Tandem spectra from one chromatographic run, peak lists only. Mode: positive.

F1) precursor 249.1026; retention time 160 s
105.0944   44
115.0531   96
116.0636   48
120.0589   34
128.0582   36
130.0712   37
131.0799   36
132.0488   66
133.0651   35
141.0647   44
144.0522   100
145.0602   42
159.0751   89
160.0699   35
161.0517   45
170.0889   36
171.0428   33
171.0677   42
173.0503   83
189.0782   45
203.0643   60

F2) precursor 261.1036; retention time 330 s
97.9603   39
97.9666   94
97.9729   100
97.9792   44
100.0647   40
100.0710   46
100.0774   26
112.9915   29
114.9850   30
114.9918   27
118.9342   33
123.9449   28
128.9365   25
132.9772   28
135.9302   40
135.9376   48
135.9450   27
141.9410   29
141.9485   34
146.9787   27
167.0709   26
167.0791   35

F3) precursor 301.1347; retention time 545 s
114.9441   31
114.9509   34
114.9577   31
149.0106   49
149.0183   100
149.0261   94
149.0339   45
164.9679   41
164.9760   70
164.9842   79
164.9924   57
165.0821   27
170.0888   26
171.1008   29
171.1091   53
171.1174   45
178.0822   30
178.0907   26
188.0751   26
193.0900   26
227.1228   31
227.1323   29

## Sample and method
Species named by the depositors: Fungi
Mass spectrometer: micrOTOF
Preparation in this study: Crude extracts of fungal pure cultures analysed by UPLC-HR-ESI-MS/MS on a micrOTOF instrument.
Setting: root endosphere of plants, Europe
Material: crude extract of pure culture
Method: UPLC-HR-ESI-MS/MS micrOTOF
Data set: Metabolomics-based chemotaxonomy of root endophytic fungi - UPLC-HR-ESI-MS/MS dataset
Accession: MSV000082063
